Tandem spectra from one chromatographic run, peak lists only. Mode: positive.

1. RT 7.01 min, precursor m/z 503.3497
|Peak m/z|intensity|
|:---|:---|
|503.3491|100|
|95.0835|9|
|256.2539|9|
|121.1048|9|
|254.1303|8|
|293.2037|8|
|243.1141|8|
|387.2353|8|
|81.0734|7|
|287.1089|7|
|209.1574|7|
|281.0517|7|
|229.1564|7|
|176.0379|7|
|137.1269|7|
|164.0668|6|
|156.0800|6|
|227.1089|6|
|245.1328|6|
|501.0919|6|
|233.1881|6|
|473.2394|6|
|138.0853|6|
|187.1068|6|
|402.2561|6|
|179.0707|6|
|191.0482|6|
|203.0535|6|

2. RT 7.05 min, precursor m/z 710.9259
|Peak m/z|intensity|
|:---|:---|
|310.2327|100|
|282.2379|97|
|219.1297|89|
|244.0894|87|
|357.1702|49|
|173.1255|42|
|666.3975|41|
|86.0957|38|
|311.1666|37|
|311.2357|33|
|201.1188|27|
|312.1533|24|
|132.0995|23|
|442.2833|23|
|284.2166|23|
|425.2561|22|
|553.3134|20|
|242.1456|19|
|256.2239|18|
|296.1931|17|
|133.0589|17|
|283.2408|16|
|470.2516|16|
|198.0835|16|
|424.2501|15|
|220.1337|15|
|279.1633|15|
|181.0585|14|

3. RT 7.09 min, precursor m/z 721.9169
|Peak m/z|intensity|
|:---|:---|
|310.2316|100|
|219.1313|96|
|282.2392|89|
|173.1257|68|
|244.0885|64|
|132.1010|46|
|357.1687|43|
|201.1206|39|
|86.0957|35|
|553.3138|34|
|666.3934|32|
|283.2393|31|
|425.2560|25|
|133.0849|23|
|667.3971|22|
|311.2353|22|
|264.2242|19|
|554.3156|18|
|470.2516|18|
|291.2275|18|
|442.2830|18|
|220.1354|17|
|329.1817|16|
|332.2097|16|
|133.0574|15|
|311.1648|15|
|705.4659|15|
|216.0968|15|

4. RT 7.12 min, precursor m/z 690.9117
|Peak m/z|intensity|
|:---|:---|
|256.2233|100|
|284.2176|71|
|244.0887|54|
|219.1314|36|
|343.1578|34|
|86.0956|25|
|201.1198|23|
|257.2263|21|
|549.4797|20|
|626.3649|18|
|285.2209|17|
|527.2982|16|
|173.1255|16|
|311.1671|13|
|133.0591|13|
|198.0854|13|
|456.2390|11|
|399.2413|11|
|344.1563|10|
|416.2708|9|
|298.1362|9|
|326.1306|8|
|329.1736|8|
|627.3654|8|
|642.3679|8|
|242.1451|8|
|227.0615|7|
|314.1987|7|

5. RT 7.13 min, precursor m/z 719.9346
|Peak m/z|intensity|
|:---|:---|
|282.2388|100|
|310.2331|88|
|219.1316|85|
|244.0891|51|
|173.1263|49|
|201.1208|39|
|357.1716|36|
|86.0962|31|
|132.1005|30|
|666.3966|28|
|553.3161|24|
|311.2374|23|
|283.2411|21|
|311.1674|19|
|425.2587|18|
|424.2473|17|
|216.0960|17|
|329.1756|16|
|242.1466|16|
|442.2798|12|
|312.1505|11|
|133.0587|11|
|667.4026|11|
|332.2152|11|
|199.1771|10|
|198.0861|9|
|470.2527|9|
|220.1335|9|

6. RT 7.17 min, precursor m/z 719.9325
|Peak m/z|intensity|
|:---|:---|
|282.2392|100|
|219.1308|96|
|310.2338|76|
|244.0892|60|
|86.0959|46|
|425.2564|41|
|173.1260|40|
|553.3158|39|
|201.1217|37|
|357.1730|36|
|666.3984|33|
|220.1335|24|
|242.1451|22|
|311.2389|22|
|283.2419|21|
|311.1657|21|
|442.2845|20|
|133.0595|19|
|132.1009|16|
|87.0998|16|
|329.1768|16|
|470.2527|15|
|667.4011|15|
|575.4960|14|
|576.5003|14|
|577.5031|14|
|426.2590|13|
|424.2495|13|

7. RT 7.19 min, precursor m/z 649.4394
|Peak m/z|intensity|
|:---|:---|
|649.4394|100|
|498.7306|4|
|325.2679|4|
|197.1252|3|
|327.2224|3|
|117.0678|3|
|371.2129|3|
|493.0735|3|
|484.6922|3|
|120.0481|3|
|305.2540|3|
|335.1299|3|
|374.2128|3|
|337.0997|3|
|441.4419|3|
|203.0133|3|
|269.2443|3|
|155.0110|3|
|285.1211|3|
|323.2549|3|
|396.1548|3|
|247.0468|3|
|601.3084|3|
|233.1937|3|
|377.2181|3|
|602.3600|3|
|121.0651|3|
|451.1082|3|

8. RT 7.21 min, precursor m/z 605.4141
|Peak m/z|intensity|
|:---|:---|
|605.4159|100|
|327.2242|20|
|301.1354|15|
|328.2287|6|
|313.2061|5|
|233.1850|4|
|324.2541|3|
|302.1488|3|
|277.2090|3|
|325.2076|3|
|326.2349|3|
|325.2667|3|
|357.2260|2|
|469.2184|2|
|325.2373|2|
|505.3358|2|
|387.1350|2|
|384.7841|2|
|213.0617|2|
|603.3040|2|
|201.0216|2|
|481.2153|2|
|305.2125|2|
|121.0608|2|
|163.1080|2|
|329.1824|2|
|365.1310|2|
|597.6974|2|

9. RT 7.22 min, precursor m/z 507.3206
|Peak m/z|intensity|
|:---|:---|
|507.3200|100|
|301.1333|11|
|505.3448|7|
|190.0517|6|
|195.0940|6|
|89.0589|6|
|140.0705|6|
|142.0609|6|
|171.0571|6|
|377.2685|6|
|243.1291|6|
|308.0562|6|
|143.1146|5|
|446.4344|5|
|223.9115|5|
|234.0140|5|
|325.2094|5|
|145.0472|5|
|150.9449|5|
|105.0665|5|
|200.0941|5|
|218.1460|5|
|164.0817|5|
|232.0853|5|
|239.0827|5|
|287.1926|5|
|324.1957|5|
|448.2675|5|

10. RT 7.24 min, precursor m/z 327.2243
|Peak m/z|intensity|
|:---|:---|
|327.2235|100|
|325.2045|22|
|211.1483|10|
|97.0629|9|
|123.0757|9|
|296.9900|9|
|248.2515|9|
|207.2097|9|
|121.0959|8|
|183.9173|8|
|218.0992|8|
|230.1321|8|
|206.0925|8|
|285.1071|8|
|310.3025|8|
|107.0852|7|
|184.1519|7|
|137.1291|7|
|186.9625|7|
|198.8604|7|
|111.0836|7|
|250.0367|7|
|136.0535|7|
|180.1067|7|
|219.1661|7|
|154.9718|7|
|183.1526|7|
|152.0705|6|

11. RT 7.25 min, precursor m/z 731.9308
|Peak m/z|intensity|
|:---|:---|
|284.2540|100|
|219.1303|93|
|312.2480|77|
|86.0953|70|
|668.4155|52|
|285.2556|50|
|244.0892|45|
|133.0567|44|
|201.1199|38|
|555.3228|36|
|194.9984|33|
|173.1257|30|
|242.1506|29|
|87.1006|27|
|682.3676|25|
|313.2540|25|
|354.1990|23|
|358.1751|22|
|340.1473|22|
|266.2470|20|
|132.0992|19|
|311.1659|19|
|556.3274|19|
|554.3145|19|
|427.2734|18|
|199.1819|17|
|227.0628|16|
|669.4191|15|

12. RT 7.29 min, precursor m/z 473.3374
|Peak m/z|intensity|
|:---|:---|
|473.3375|100|
|255.2149|8|
|393.1102|7|
|339.2884|5|
|305.1524|5|
|365.1468|5|
|203.0334|5|
|162.9102|4|
|416.2682|4|
|86.0939|4|
|304.2516|4|
|273.1499|4|
|263.2025|4|
|359.2127|4|
|142.0135|4|
|107.0852|3|
|343.1440|3|
|93.0687|3|
|195.0831|3|
|285.1651|3|
|328.8005|3|
|163.1462|3|
|125.0941|3|
|155.1079|3|
|312.0887|3|
|282.0653|3|
|350.2986|3|
|173.1311|3|

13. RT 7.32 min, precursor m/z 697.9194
|Peak m/z|intensity|
|:---|:---|
|256.2242|100|
|284.2185|76|
|244.0885|74|
|219.1305|34|
|357.1725|31|
|640.3834|31|
|311.1687|30|
|86.0947|29|
|201.1210|29|
|527.2966|26|
|257.2261|25|
|399.2414|22|
|416.2657|21|
|270.2397|19|
|285.2218|15|
|312.1499|15|
|173.1263|15|
|355.2257|15|
|238.2123|13|
|220.1341|12|
|424.2474|12|
|332.2131|11|
|132.1008|11|
|199.1775|11|
|298.2323|10|
|373.2367|10|
|181.0576|10|
|296.1934|9|

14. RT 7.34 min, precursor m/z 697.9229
|Peak m/z|intensity|
|:---|:---|
|256.2244|100|
|284.2190|66|
|244.0905|55|
|357.1726|27|
|219.1315|23|
|86.0962|20|
|527.3010|19|
|311.1673|19|
|173.1264|17|
|640.3839|16|
|201.1212|16|
|257.2268|16|
|285.2218|11|
|399.2436|11|
|470.2562|11|
|416.2706|9|
|242.1470|9|
|198.0854|9|
|641.3854|9|
|133.0596|8|
|642.3764|8|
|332.2139|8|
|424.2504|7|
|245.0929|7|
|329.1784|7|
|312.1551|7|
|238.2128|6|
|199.1782|6|

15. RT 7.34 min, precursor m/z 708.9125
|Peak m/z|intensity|
|:---|:---|
|256.2244|100|
|284.2185|65|
|244.0891|26|
|86.0961|18|
|257.2275|17|
|664.3545|15|
|357.1727|12|
|527.2994|10|
|285.2227|10|
|219.1312|10|
|640.3838|10|
|399.2446|9|
|665.3602|8|
|201.1214|7|
|173.1253|7|
|536.2991|6|
|416.2687|6|
|311.1658|6|
|238.2145|5|
|242.1457|5|
|133.0591|5|
|354.1919|4|
|312.1518|4|
|266.2077|4|
|329.1762|4|
|227.0644|4|
|101.0701|4|
|641.3876|4|

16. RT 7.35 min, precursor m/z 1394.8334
|Peak m/z|intensity|
|:---|:---|
|640.3839|100|
|1394.8354|55|
|753.4664|51|
|527.3015|50|
|642.3755|49|
|755.4581|48|
|284.2188|37|
|641.3863|35|
|754.4695|23|
|756.4600|21|
|643.3779|16|
|950.5440|16|
|1111.6223|15|
|528.3046|12|
|416.2692|12|
|244.0900|12|
|881.5219|12|
|357.1727|10|
|1063.6270|10|
|256.2239|10|
|1112.6239|9|
|868.5388|9|
|951.5449|9|
|612.3885|8|
|399.2433|8|
|1376.8223|7|
|624.3622|7|
|285.2223|6|

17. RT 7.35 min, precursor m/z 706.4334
|Peak m/z|intensity|
|:---|:---|
|256.2239|100|
|284.2184|53|
|244.0900|36|
|257.2267|16|
|86.0962|15|
|219.1310|14|
|664.3569|14|
|357.1721|13|
|640.3838|12|
|527.2992|11|
|173.1258|10|
|201.1213|9|
|285.2212|9|
|416.2696|8|
|133.0593|8|
|311.1658|7|
|399.2448|6|
|536.2971|6|
|238.2135|5|
|665.3622|5|
|470.2558|5|
|242.1466|5|
|226.0793|4|
|641.3860|4|
|101.0694|4|
|266.2073|4|
|229.1152|4|
|332.2130|4|

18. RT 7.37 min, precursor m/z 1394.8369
|Peak m/z|intensity|
|:---|:---|
|640.3840|100|
|1394.8353|52|
|755.4584|50|
|527.3019|48|
|753.4666|47|
|642.3760|44|
|284.2186|42|
|641.3870|32|
|754.4697|22|
|756.4598|18|
|244.0898|17|
|528.3041|16|
|950.5435|14|
|1111.6208|13|
|643.3778|13|
|416.2696|12|
|357.1728|12|
|881.5214|11|
|256.2242|10|
|1063.6251|9|
|399.2438|9|
|868.5389|8|
|612.3887|8|
|1112.6235|8|
|624.3629|8|
|285.2217|7|
|951.5467|6|
|882.5251|6|

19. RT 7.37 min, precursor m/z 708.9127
|Peak m/z|intensity|
|:---|:---|
|256.2240|100|
|284.2184|49|
|244.0898|29|
|86.0960|18|
|664.3561|14|
|257.2269|13|
|219.1311|10|
|285.2214|10|
|640.3845|9|
|399.2443|8|
|133.0587|8|
|527.3015|8|
|357.1733|7|
|173.1265|7|
|201.1213|6|
|238.2134|6|
|416.2694|6|
|536.2967|5|
|665.3594|5|
|311.1672|5|
|641.3844|4|
|312.1526|4|
|229.1152|4|
|227.0631|4|
|642.3776|4|
|242.1462|4|
|354.1938|4|
|241.1880|3|

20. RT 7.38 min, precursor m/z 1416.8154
|Peak m/z|intensity|
|:---|:---|
|1416.8156|100|
|640.3820|14|
|642.3743|9|
|753.4670|8|
|1394.8315|7|
|755.4604|6|
|284.2177|6|
|527.2996|6|
|1395.8352|6|
|641.3859|5|
|756.4604|5|
|643.3784|4|
|1396.8389|4|
|754.4705|4|
|528.3014|3|
|357.1703|3|
|285.2202|3|
|244.0918|2|
|950.5406|2|
|612.3882|2|
|416.2715|2|
|1063.6287|2|
|1397.8407|2|
|256.2240|2|
|1112.6222|2|
|881.5271|2|
|716.8880|2|
|1414.8229|2|

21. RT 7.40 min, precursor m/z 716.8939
|Peak m/z|intensity|
|:---|:---|
|256.2230|100|
|284.2180|58|
|575.4938|51|
|86.0952|34|
|716.8950|31|
|244.0879|29|
|576.5005|24|
|663.3583|23|
|421.2267|18|
|527.2999|17|
|238.2135|15|
|664.3545|14|
|285.2195|13|
|109.0987|13|
|660.3532|13|
|536.2986|13|
|201.1189|12|
|241.1904|11|
|663.8590|10|
|338.1777|10|
|416.2709|10|
|245.0858|10|
|280.2634|9|
|508.7645|8|
|197.1257|8|
|229.1144|8|
|286.2265|8|
|577.5092|8|

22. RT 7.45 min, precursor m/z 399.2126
|Peak m/z|intensity|
|:---|:---|
|313.1770|100|
|159.0058|51|
|399.2123|46|
|312.1707|24|
|343.2201|24|
|161.0005|17|
|158.0035|16|
|314.1802|15|
|152.9841|13|
|263.1899|13|
|340.2641|13|
|273.0323|12|
|315.1863|12|
|280.9754|11|
|160.0118|11|
|397.1895|11|
|92.0954|11|
|202.9914|11|
|109.0231|10|
|145.0142|10|
|169.0332|10|
|231.0231|10|
|252.0909|10|
|269.2258|10|
|324.8091|10|
|149.1290|10|
|309.1327|10|
|310.8967|10|

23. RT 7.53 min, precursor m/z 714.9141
|Peak m/z|intensity|
|:---|:---|
|282.2408|100|
|575.4970|96|
|310.2347|52|
|283.2416|45|
|244.0889|44|
|298.2325|28|
|576.4987|27|
|86.0975|26|
|227.0591|23|
|270.2397|21|
|214.1517|19|
|666.3960|19|
|327.2277|18|
|205.1151|18|
|577.5090|17|
|650.3423|17|
|133.0585|16|
|470.2609|15|
|651.3530|15|
|198.0857|14|
|425.2598|14|
|340.1780|14|
|201.1242|14|
|357.1751|13|
|159.1109|12|
|311.2390|11|
|135.1145|11|
|494.2774|11|

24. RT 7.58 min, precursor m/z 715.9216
|Peak m/z|intensity|
|:---|:---|
|575.4980|100|
|270.2399|94|
|298.2336|59|
|576.5010|55|
|86.0951|35|
|271.2436|31|
|664.3552|28|
|357.1707|22|
|577.5138|20|
|252.2302|18|
|327.2248|18|
|413.2529|17|
|244.0893|17|
|541.3219|17|
|241.1878|16|
|536.2994|15|
|137.1275|15|
|245.0972|14|
|311.1698|14|
|284.2549|14|
|132.1008|12|
|135.1168|12|
|120.9653|12|
|430.2856|12|
|299.2418|11|
|173.1277|10|
|229.1175|10|
|95.0859|10|

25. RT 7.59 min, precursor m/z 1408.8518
|Peak m/z|intensity|
|:---|:---|
|654.4011|100|
|755.4580|47|
|642.3740|47|
|541.3162|45|
|767.4789|44|
|655.4054|42|
|298.2369|39|
|768.4856|33|
|1408.8540|29|
|542.3227|26|
|643.3821|24|
|964.5625|20|
|756.4587|19|
|555.3359|19|
|1111.6281|19|
|656.4092|18|
|895.5454|18|
|1391.8149|17|
|357.1760|16|
|312.2482|16|
|244.0899|15|
|413.2605|14|
|355.2279|14|
|445.2983|14|
|430.2891|14|
|430.2732|13|
|769.4879|13|
|1390.8396|13|

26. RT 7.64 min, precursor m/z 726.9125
|Peak m/z|intensity|
|:---|:---|
|425.2114|100|
|726.9144|42|
|426.2140|24|
|365.1921|16|
|256.2265|15|
|283.2575|13|
|436.2484|10|
|164.0026|10|
|397.2265|10|
|670.3690|9|
|284.2179|9|
|261.1186|8|
|327.2236|8|
|343.2146|8|
|671.3814|7|
|535.2980|7|
|257.2296|7|
|589.5048|7|
|724.3947|7|
|349.2313|7|
|219.1277|7|
|648.8243|6|
|725.4000|6|
|363.2447|6|
|566.2330|6|
|435.2332|6|
|586.3166|6|
|725.3541|6|

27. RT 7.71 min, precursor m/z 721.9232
|Peak m/z|intensity|
|:---|:---|
|282.2402|100|
|310.2351|63|
|244.0905|34|
|283.2436|25|
|86.0964|21|
|664.3594|17|
|311.2375|15|
|219.1319|14|
|357.1734|13|
|553.3192|12|
|264.2292|11|
|201.1207|11|
|442.2870|11|
|425.2598|9|
|665.3607|8|
|666.4012|8|
|311.1676|8|
|536.3008|7|
|133.0612|7|
|173.1266|6|
|229.1160|6|
|470.2573|5|
|216.0966|5|
|245.0934|4|
|554.3261|4|
|199.1787|4|
|312.1530|4|
|642.3790|4|

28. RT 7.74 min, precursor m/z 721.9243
|Peak m/z|intensity|
|:---|:---|
|282.2406|100|
|310.2356|69|
|244.0909|33|
|86.0966|23|
|664.3576|21|
|283.2447|20|
|219.1326|17|
|311.2383|13|
|357.1733|12|
|666.4011|11|
|553.3168|11|
|425.2599|11|
|173.1276|10|
|264.2310|9|
|442.2876|9|
|133.0599|8|
|311.1676|8|
|201.1215|8|
|536.3026|7|
|667.4081|6|
|665.3585|6|
|292.2252|5|
|242.1463|5|
|101.0705|5|
|227.0651|4|
|229.1170|4|
|245.0934|4|
|554.3227|4|

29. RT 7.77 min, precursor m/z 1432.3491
|Peak m/z|intensity|
|:---|:---|
|666.4022|100|
|1420.8533|71|
|310.2353|67|
|779.4863|60|
|667.4023|56|
|1421.8591|52|
|642.3798|49|
|755.4597|48|
|357.1783|43|
|553.3188|37|
|976.5679|31|
|442.2880|31|
|1422.8687|29|
|907.5535|27|
|358.1602|25|
|554.3196|25|
|994.5691|23|
|756.4559|23|
|425.2648|22|
|643.3734|19|
|1090.6510|19|
|515.3205|19|
|424.2549|18|
|311.2343|18|
|1402.8621|18|
|1111.6356|18|
|780.4838|17|
|133.0578|17|

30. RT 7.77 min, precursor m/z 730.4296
|Peak m/z|intensity|
|:---|:---|
|282.2409|100|
|664.3635|43|
|676.3757|36|
|310.2351|34|
|86.0943|31|
|447.2432|23|
|517.7746|21|
|242.1462|20|
|244.0909|16|
|589.5142|16|
|194.9971|15|
|425.2610|15|
|656.3729|15|
|283.2415|14|
|101.0899|14|
|567.2875|14|
|265.2350|14|
|133.0576|13|
|558.2794|13|
|219.1311|12|
|536.3172|12|
|354.2016|12|
|553.3118|12|
|264.2338|12|
|677.3825|12|
|452.7338|11|
|575.2972|11|
|676.8847|11|

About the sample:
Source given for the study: environmental samples
Mass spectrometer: maXis
Preparation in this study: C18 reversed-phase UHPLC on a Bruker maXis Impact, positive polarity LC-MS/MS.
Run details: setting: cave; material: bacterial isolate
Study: Cave Bacteria Metabolic Profiling
Repository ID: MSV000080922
